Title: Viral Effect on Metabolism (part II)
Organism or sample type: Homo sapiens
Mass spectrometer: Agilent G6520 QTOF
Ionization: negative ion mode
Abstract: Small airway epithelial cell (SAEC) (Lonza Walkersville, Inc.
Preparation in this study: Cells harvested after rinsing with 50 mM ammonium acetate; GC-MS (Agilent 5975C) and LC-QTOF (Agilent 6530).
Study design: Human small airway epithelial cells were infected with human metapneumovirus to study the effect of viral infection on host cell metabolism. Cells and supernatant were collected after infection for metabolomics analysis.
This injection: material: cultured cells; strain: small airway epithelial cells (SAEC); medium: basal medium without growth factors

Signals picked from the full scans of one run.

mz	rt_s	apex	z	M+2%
176.943	1579	2.3e3	-	-
351.111	1579	2.0e3	-	-
395.888	1579	1.6e3	-	-
260.933	1579	1.6e3	-	-
419.290	1579	1.3e3	-	-
565.351	1579	1.3e3	-	-
98.960	1579	1.3e3	-	-
369.119	1579	1.2e3	-	-
133.006	1580	2.6e3	-	-
205.066	1580	2.1e3	-	-
365.245	1580	1.5e3	-	-
221.042	1580	1.5e3	-	-
261.142	1580	1.4e3	-	-
406.267	1580	1.3e3	-	-
211.076	1580	1.3e3	-	-
460.329	1580	1.3e3	-	-
347.231	1580	1.3e3	-	-
358.898	1580	1.2e3	-	-
372.884	1580	1.2e3	-	-
599.407	1581	2.6e3	-	-
609.384	1581	2.3e3	-	-
192.081	1581	2.3e3	-	-
414.894	1581	2.2e3	-	-
473.303	1581	2.1e3	-	-
475.327	1581	2.1e3	-	-
625.425	1581	1.6e3	-	-
318.165	1581	1.6e3	-	-
220.079	1581	1.6e3	-	-
181.005	1581	1.5e3	-	-
456.854	1581	1.5e3	-	-
487.309	1581	1.4e3	-	-
404.254	1581	1.4e3	-	-
262.091	1581	1.4e3	-	-
449.010	1581	1.3e3	-	-
462.305	1581	1.3e3	-	-
334.162	1581	1.2e3	-	-
582.395	1582	2.5e3	-	-
195.047	1582	2.1e3	-	-
608.412	1582	2.0e3	-	-
248.985	1582	1.9e3	-	-
256.250	1582	1.9e3	-	-
365.126	1582	1.7e3	-	-
287.235	1582	1.5e3	-	-
232.191	1582	1.5e3	-	-
571.266	1582	1.3e3	-	-
390.965	1585	2.6e3	1	32
208.937	1585	2.1e3	-	-
440.874	1585	1.5e3	-	-
134.976	1585	1.5e3	-	-
338.899	1586	2.6e3	-	-
259.923	1586	2.0e3	-	-
414.873	1586	1.8e3	-	-
288.911	1586	1.3e3	-	-
132.938	1587	2.5e3	-	-
176.934	1587	2.2e3	-	-
311.903	1587	1.8e3	-	-
650.422	1587	1.3e3	-	-
196.909	1588	2.2e3	-	-
307.015	1588	2.1e3	-	-
270.883	1588	1.9e3	-	-
404.985	1588	1.6e3	-	-
297.035	1588	1.4e3	-	-
210.968	1589	1.5e3	-	-
255.021	1590	1.9e3	-	-
260.921	1590	1.5e3	-	-
120.037	1591	2.4e3	-	-
117.002	1591	1.4e3	-	-
781.473	1592	2.5e3	-	-
346.016	1592	1.5e3	-	-
254.909	1592	1.5e3	-	-
263.109	1592	1.3e3	-	-
256.962	1593	1.6e3	-	-
327.017	1593	1.5e3	-	-
783.445	1594	1.7e3	-	-
460.305	1594	1.5e3	-	-
446.278	1595	1.7e3	-	-
168.966	1596	2.2e3	-	-
195.037	1596	2.0e3	-	-
566.314	1596	1.7e3	-	-
947.558	1596	1.3e3	-	-
929.548	1597	1.8e3	1	-
345.089	1597	1.4e3	-	-
955.560	1597	1.3e3	1	-
873.520	1597	1.2e3	-	-
286.102	1598	2.1e3	-	-
390.968	1598	1.8e3	-	-
801.452	1598	1.4e3	-	-
255.025	1600	2.0e3	-	-
195.041	1601	1.9e3	-	-
273.032	1601	1.7e3	-	-
617.366	1601	1.7e3	-	-
545.232	1601	1.6e3	-	-
517.284	1601	1.4e3	-	-
137.028	1601	1.3e3	-	-
521.301	1601	1.3e3	-	-
485.264	1602	1.9e3	-	-
210.974	1603	1.4e3	-	-
287.049	1604	2.4e3	-	-
478.314	1604	2.0e3	-	-
776.438	1604	1.4e3	-	-
481.313	1604	1.3e3	-	-
756.460	1605	2.6e3	-	-
636.364	1605	1.4e3	-	-
359.204	1606	1.6e3	-	-
305.268	1606	1.4e3	-	-
518.320	1606	1.2e3	-	-
436.283	1607	2.6e3	-	-
499.288	1607	2.1e3	-	-
457.288	1607	1.8e3	-	-
603.344	1607	1.7e3	-	-
513.290	1607	1.6e3	-	-
470.262	1607	1.6e3	-	-
548.303	1607	1.6e3	-	-
373.229	1607	1.4e3	-	-
501.287	1607	1.4e3	-	-
420.264	1608	2.6e3	-	-
601.354	1608	2.4e3	-	-
464.298	1608	1.9e3	-	-
626.388	1608	1.9e3	-	-
556.323	1608	1.4e3	-	-
397.141	1608	1.4e3	-	-
313.239	1609	2.5e3	-	-
617.373	1609	2.2e3	-	-
278.156	1609	2.1e3	-	-
377.197	1609	1.8e3	-	-
539.315	1609	1.6e3	-	-
440.268	1609	1.4e3	-	-
574.308	1609	1.4e3	-	-
541.290	1609	1.3e3	-	-
643.375	1609	1.3e3	-	-
270.941	1609	1.3e3	-	-
525.320	1609	1.2e3	-	-
443.278	1609	1.2e3	-	-
566.318	1610	2.6e3	-	-
474.284	1610	2.6e3	-	-
451.311	1610	2.4e3	-	-
775.438	1610	2.2e3	-	-
339.202	1610	2.1e3	-	-
623.369	1610	1.8e3	-	-
294.986	1610	1.8e3	-	-
567.307	1610	1.5e3	-	-
259.228	1610	1.5e3	-	-
345.088	1610	1.4e3	-	-
466.310	1610	1.3e3	-	-
662.375	1610	1.3e3	-	-
329.228	1610	1.2e3	-	-
409.196	1610	1.2e3	-	-
757.433	1611	2.3e3	-	-
627.366	1611	2.1e3	-	-
429.268	1611	1.9e3	-	-
287.048	1611	1.9e3	-	-
438.968	1611	1.7e3	-	-
299.222	1611	1.7e3	-	-
316.263	1611	1.7e3	-	-
521.308	1611	1.6e3	-	-
641.359	1611	1.5e3	-	-
375.192	1611	1.5e3	-	-
572.280	1611	1.4e3	-	-
585.325	1611	1.3e3	-	-
446.277	1612	2.6e3	-	-
584.337	1612	2.2e3	-	-
537.335	1612	2.1e3	-	-
199.172	1612	2.0e3	-	-
236.182	1612	1.8e3	-	-
574.313	1612	1.7e3	-	-
507.307	1612	1.6e3	-	-
405.234	1612	1.4e3	-	-
602.346	1612	1.4e3	-	-
650.421	1613	2.5e3	-	-
389.271	1613	2.2e3	-	-
495.291	1613	2.2e3	-	-
236.179	1613	2.1e3	-	-
478.316	1613	2.1e3	-	-
488.295	1613	2.0e3	-	-
513.289	1613	1.9e3	-	-
503.300	1613	1.8e3	-	-
517.294	1613	1.7e3	-	-
493.321	1613	1.7e3	-	-
281.142	1613	1.7e3	-	-
471.283	1613	1.6e3	-	-
349.195	1613	1.5e3	-	-
652.391	1613	1.5e3	-	-
483.295	1613	1.5e3	-	-
799.487	1613	1.4e3	-	-
798.495	1613	1.2e3	-	-
420.268	1614	2.5e3	-	-
178.987	1614	2.5e3	-	-
491.305	1614	2.1e3	-	-
499.297	1614	2.0e3	-	-
344.280	1614	1.9e3	-	-
611.343	1614	1.8e3	-	-
234.927	1614	1.8e3	-	-
397.145	1614	1.5e3	-	-
556.328	1614	1.4e3	-	-
178.050	1614	1.3e3	-	-
303.222	1615	2.3e3	-	-
491.296	1615	2.1e3	-	-
539.323	1615	1.7e3	-	-
479.307	1615	1.6e3	-	-
533.260	1615	1.5e3	-	-
622.357	1615	1.5e3	-	-
739.416	1615	1.2e3	-	-
515.292	1616	2.0e3	-	-
497.284	1616	1.9e3	-	-
590.345	1616	1.9e3	-	-
441.277	1616	1.7e3	-	-
663.367	1616	1.7e3	-	-
289.123	1616	1.6e3	-	-
529.286	1616	1.5e3	-	-
651.398	1616	1.5e3	-	-
397.230	1616	1.3e3	-	-
576.295	1616	1.2e3	-	-
199.173	1617	2.5e3	-	-
564.345	1617	2.3e3	-	-
286.105	1617	2.1e3	-	-
637.365	1617	2.0e3	1	61
353.203	1617	2.0e3	-	-
428.268	1617	1.8e3	-	-
366.229	1617	1.7e3	-	-
485.276	1617	1.6e3	-	-
479.298	1617	1.6e3	-	-
547.285	1617	1.6e3	-	-
467.308	1617	1.6e3	-	-
194.061	1617	1.6e3	-	-
233.170	1617	1.4e3	-	-
604.340	1617	1.2e3	-	-
523.288	1617	1.2e3	-	-
313.241	1618	2.3e3	-	-
492.325	1618	2.1e3	-	-
488.967	1618	1.6e3	-	-
555.321	1618	1.6e3	-	-
375.197	1618	1.4e3	-	-
727.463	1619	2.2e3	-	-
546.243	1619	2.1e3	-	-
431.273	1619	2.0e3	-	-
517.091	1619	1.9e3	-	-
430.255	1619	1.9e3	-	-
273.242	1619	1.8e3	-	-
891.550	1619	1.7e3	1	-
132.016	1619	1.5e3	-	-
642.401	1619	1.4e3	-	-
585.333	1619	1.4e3	-	-
728.457	1619	1.3e3	-	-
731.439	1619	1.3e3	-	-
541.298	1619	1.3e3	-	-
730.433	1619	1.3e3	-	-
719.441	1619	1.2e3	-	-
494.971	1620	2.4e3	-	-
505.268	1620	2.1e3	-	-
733.447	1620	2.0e3	-	-
757.438	1620	2.0e3	1	81
603.341	1620	1.8e3	-	-
661.368	1620	1.7e3	-	-
305.161	1620	1.5e3	-	-
634.381	1620	1.4e3	-	-
716.428	1620	1.4e3	-	-
350.114	1620	1.2e3	-	-
537.190	1621	2.6e3	-	-
315.242	1621	2.3e3	-	-
775.453	1621	2.3e3	1	-
717.450	1621	2.2e3	-	-
732.429	1621	2.0e3	-	-
211.067	1621	2.0e3	-	-
547.275	1621	1.9e3	-	-
865.535	1621	1.9e3	1	55
480.972	1621	1.7e3	-	-
894.518	1621	1.4e3	-	-
711.434	1621	1.4e3	-	-
421.253	1621	1.3e3	-	-
673.382	1621	1.2e3	-	-
699.423	1622	2.0e3	1	-
619.335	1622	1.8e3	1	-
548.296	1622	1.6e3	-	-
718.442	1622	1.6e3	-	-
481.163	1622	1.6e3	-	-
538.960	1622	1.3e3	-	-
893.535	1622	1.3e3	-	-
530.968	1622	1.3e3	3	-
439.269	1622	1.3e3	-	-
527.257	1622	1.3e3	-	-
549.294	1622	1.2e3	-	-
774.479	1623	2.0e3	-	-
217.105	1623	1.6e3	-	-
745.457	1623	1.5e3	1	110
597.369	1623	1.5e3	-	-
195.043	1623	1.5e3	-	-
261.061	1623	1.2e3	-	-
566.318	1624	2.3e3	-	-
235.113	1624	2.1e3	-	-
279.234	1624	1.6e3	-	-
516.313	1624	1.4e3	-	-
649.365	1624	1.3e3	-	-
337.214	1625	2.5e3	-	-
621.357	1625	2.0e3	-	-
574.301	1625	1.8e3	-	-
647.358	1625	1.5e3	-	-
606.346	1625	1.4e3	-	-
228.206	1625	1.4e3	-	-
405.228	1625	1.3e3	-	-
597.363	1625	1.3e3	-	-
620.342	1625	1.2e3	-	-
287.103	1626	1.7e3	-	-
646.351	1626	1.6e3	-	-
194.985	1626	1.5e3	-	-
471.280	1626	1.4e3	-	-
517.294	1626	1.4e3	-	-
760.449	1626	1.3e3	-	-
603.320	1627	2.5e3	-	-
303.225	1627	2.0e3	-	-
618.337	1627	1.7e3	-	-
646.343	1627	1.7e3	-	-
458.288	1627	1.6e3	-	-
619.343	1627	1.5e3	-	-
782.470	1627	1.3e3	-	-
392.251	1628	2.6e3	-	-
351.226	1628	2.3e3	-	-
315.237	1628	1.6e3	-	-
178.048	1628	1.5e3	-	-
493.324	1628	1.5e3	-	-
633.378	1629	1.3e3	-	-
379.253	1630	1.8e3	-	-
560.295	1630	1.7e3	-	-
495.284	1630	1.6e3	-	-
375.192	1630	1.4e3	-	-
634.374	1630	1.3e3	-	-
651.401	1630	1.3e3	-	-
420.261	1631	2.6e3	-	-
122.035	1631	1.5e3	-	-
478.312	1631	1.5e3	-	-
311.298	1631	1.5e3	-	-
443.282	1631	1.4e3	-	-
515.298	1632	1.9e3	-	-
637.361	1632	1.7e3	-	-
306.159	1632	1.4e3	-	-
254.075	1633	1.7e3	-	-
490.307	1634	2.3e3	-	-
117.002	1634	1.8e3	-	-
488.288	1634	1.8e3	-	-
539.315	1634	1.7e3	-	-
503.304	1634	1.5e3	-	-
351.218	1634	1.3e3	-	-
514.299	1635	1.9e3	-	-
157.088	1635	1.6e3	-	-
388.141	1635	1.3e3	-	-
540.311	1636	1.7e3	-	-
663.357	1636	1.6e3	-	-
367.359	1636	1.3e3	-	-
377.192	1637	2.0e3	-	-
431.275	1637	1.7e3	-	-
289.123	1637	1.6e3	-	-
444.261	1637	1.5e3	-	-
502.261	1637	1.3e3	-	-
255.025	1638	2.4e3	-	-
350.114	1638	1.7e3	-	-
272.034	1638	1.5e3	-	-
337.225	1638	1.3e3	-	-
462.289	1639	2.6e3	-	-
195.041	1639	2.1e3	-	-
366.157	1639	1.4e3	-	-
521.304	1639	1.4e3	-	-
442.274	1639	1.3e3	-	-
307.018	1640	1.4e3	-	-
119.116	1641	1.2e3	-	-
420.255	1642	2.1e3	-	-
495.287	1642	1.7e3	-	-
372.116	1642	1.3e3	-	-
472.272	1642	1.2e3	-	-
256.962	1642	1.2e3	-	-
236.176	1642	1.2e3	-	-
445.288	1643	2.4e3	-	-
464.287	1643	1.6e3	-	-
499.283	1643	1.5e3	-	-
516.294	1643	1.3e3	-	-
373.229	1643	1.3e3	-	-
263.106	1644	2.6e3	-	-
366.111	1644	1.4e3	-	-
590.341	1644	1.4e3	-	-
478.301	1644	1.4e3	-	-
494.274	1644	1.3e3	-	-
501.278	1645	1.4e3	-	-
297.153	1645	1.4e3	-	-
529.278	1645	1.3e3	-	-
405.231	1646	1.4e3	-	-
593.349	1646	1.4e3	-	-
345.089	1647	2.2e3	-	-
272.035	1647	1.6e3	-	-
472.267	1647	1.4e3	-	-
309.085	1648	1.7e3	-	-
503.294	1648	1.4e3	-	-
446.276	1649	2.5e3	-	-
477.324	1649	2.3e3	-	-
436.280	1649	1.8e3	-	-
430.251	1649	1.7e3	-	-
502.258	1650	1.4e3	-	-
289.120	1651	2.0e3	-	-
511.287	1651	1.5e3	-	-
315.238	1651	1.2e3	-	-
235.111	1652	1.7e3	-	-
444.260	1652	1.5e3	-	-
488.287	1653	1.8e3	-	-
